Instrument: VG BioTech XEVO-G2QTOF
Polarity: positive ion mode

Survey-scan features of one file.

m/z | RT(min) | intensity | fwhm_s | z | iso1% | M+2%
128.952 | 0.59 | 2.7e2 | 2 | - | - | -
143.958 | 0.59 | 3.2e2 | 1 | - | - | -
186.955 | 0.59 | 4.8e2 | 1 | - | - | -
158.003 | 0.59 | 3.9e2 | 1 | - | - | -
159.966 | 0.59 | 2.6e2 | 1 | - | - | -
130.968 | 0.60 | 3.0e2 | 1 | - | - | -
159.971 | 0.62 | 4.2e2 | 1 | - | - | -
158.003 | 0.63 | 2.7e2 | 1 | - | - | -
159.968 | 0.64 | 3.6e2 | 1 | - | - | -
128.952 | 0.67 | 2.8e2 | 3 | - | - | -
159.970 | 0.68 | 5.2e2 | 3 | - | - | -
128.949 | 0.68 | 2.7e2 | 1 | - | - | -
187.057 | 0.70 | 2.8e2 | 1 | - | - | -
201.978 | 0.70 | 2.9e2 | 1 | - | - | -
169.047 | 0.70 | 3.8e2 | 1 | - | - | -
158.965 | 0.71 | 3.3e2 | 1 | - | - | -
146.029 | 0.71 | 4.7e2 | 2 | - | - | -
218.982 | 0.71 | 3.0e2 | 1 | - | - | -
153.948 | 0.71 | 2.6e2 | 1 | - | - | -
129.139 | 0.71 | 4.9e2 | 1 | - | - | -
169.045 | 0.71 | 3.5e2 | 0 | - | - | -
116.985 | 0.71 | 3.4e2 | 1 | - | - | -
269.950 | 0.71 | 3.1e2 | 1 | - | - | -
243.997 | 0.72 | 3.0e2 | 1 | - | - | -
187.057 | 0.72 | 2.6e2 | 1 | - | - | -
102.033 | 0.72 | 4.1e2 | 1 | - | - | -
296.942 | 0.72 | 3.6e2 | 2 | - | - | -
384.931 | 0.72 | 3.4e2 | 1 | - | - | -
270.946 | 0.72 | 4.9e2 | 1 | - | - | -
542.886 | 0.72 | 2.7e2 | 1 | - | - | -
656.859 | 0.72 | 3.2e2 | 1 | - | - | -
218.948 | 0.72 | 2.6e2 | 1 | - | - | -
382.930 | 0.72 | 6.3e2 | 3 | - | - | -
384.926 | 0.72 | 5.2e2 | 2 | - | - | -
638.886 | 0.72 | 3.1e2 | 1 | - | - | -
654.857 | 0.73 | 3.3e2 | 1 | - | - | -
556.855 | 0.73 | 2.7e2 | 2 | - | - | -
541.887 | 0.73 | 4.5e2 | 1 | - | - | -
640.891 | 0.73 | 4.5e2 | 2 | - | - | -
442.878 | 0.73 | 4.4e2 | 2 | - | - | -
330.932 | 0.73 | 2.9e2 | 2 | - | - | -
149.953 | 0.73 | 5.8e2 | 2 | - | - | -
199.944 | 0.73 | 5.4e2 | 3 | - | - | -
410.923 | 0.73 | 3.6e2 | 1 | - | - | -
383.931 | 0.73 | 4.0e2 | 1 | - | - | -
265.931 | 0.73 | 3.4e2 | 1 | - | - | -
218.982 | 0.73 | 3.3e2 | 1 | - | - | -
427.902 | 0.73 | 3.3e2 | 2 | - | - | -
400.901 | 0.73 | 3.0e2 | 2 | - | - | -
244.001 | 0.73 | 2.6e2 | 2 | - | - | -
200.938 | 0.73 | 6.0e2 | 1 | - | - | -
328.899 | 0.73 | 4.7e2 | 3 | - | - | -
105.003 | 0.73 | 3.9e2 | 2 | - | - | -
399.906 | 0.73 | 3.2e2 | 1 | - | - | -
557.867 | 0.73 | 2.7e2 | 1 | - | - | -
412.930 | 0.74 | 3.8e2 | 1 | - | - | -
413.870 | 0.74 | 3.5e2 | 3 | - | - | -
313.917 | 0.74 | 2.9e2 | 1 | - | - | -
398.907 | 0.74 | 4.8e2 | 2 | - | - | -
428.898 | 0.74 | 3.3e2 | 3 | - | - | -
411.925 | 0.74 | 2.9e2 | 1 | - | - | -
314.955 | 0.74 | 2.7e2 | 1 | - | - | -
269.950 | 0.74 | 2.8e2 | 1 | - | - | -
383.926 | 0.74 | 2.6e2 | 2 | - | - | -
268.954 | 0.74 | 5.6e2 | 1 | - | - | -
263.935 | 0.74 | 5.2e2 | 2 | - | - | -
115.990 | 0.74 | 2.8e2 | 1 | - | - | -
115.105 | 0.74 | 2.7e2 | 1 | - | - | -
242.006 | 0.74 | 6.1e2 | 1 | - | - | -
151.951 | 0.74 | 2.8e2 | 3 | - | - | -
149.954 | 0.75 | 5.0e2 | 1 | - | - | -
116.988 | 0.75 | 2.7e2 | 2 | - | - | -
384.932 | 0.75 | 3.2e2 | 1 | - | - | -
167.014 | 0.75 | 2.7e2 | 1 | - | - | -
243.004 | 0.75 | 2.8e2 | 1 | - | - | -
240.917 | 0.75 | 2.7e2 | 1 | - | - | -
158.962 | 0.76 | 3.6e2 | 2 | - | - | -
442.880 | 0.76 | 3.6e2 | 1 | - | - | -
134.995 | 0.76 | 3.2e2 | 0 | - | - | -
147.113 | 0.76 | 3.2e2 | 1 | - | - | -
201.074 | 0.76 | 3.8e2 | 1 | - | - | -
199.941 | 0.76 | 2.8e2 | 1 | - | - | -
102.033 | 0.77 | 3.4e2 | 1 | - | - | -
115.087 | 0.77 | 5.3e2 | 1 | - | - | -
130.088 | 0.77 | 3.4e2 | 2 | - | - | -
201.072 | 0.78 | 2.8e2 | 1 | - | - | -
366.867 | 0.78 | 2.8e2 | 1 | - | - | -
518.810 | 0.78 | 4.4e2 | 1 | - | - | -
450.827 | 0.78 | 3.4e2 | 1 | - | - | -
322.991 | 0.78 | 2.8e2 | 1 | - | - | -
520.810 | 0.78 | 2.6e2 | 1 | - | - | -
406.951 | 0.78 | 5.8e2 | 1 | - | - | -
420.805 | 0.78 | 3.0e2 | 1 | - | - | -
408.951 | 0.78 | 2.8e2 | 1 | - | - | -
404.824 | 0.79 | 5.7e2 | 1 | - | - | -
338.845 | 0.79 | 4.0e2 | 2 | - | - | -
406.824 | 0.79 | 3.6e2 | 1 | - | - | -
574.748 | 0.79 | 2.6e2 | 2 | - | - | -
406.836 | 0.79 | 3.9e2 | 1 | - | - | -
574.876 | 0.79 | 3.1e2 | 1 | - | - | -
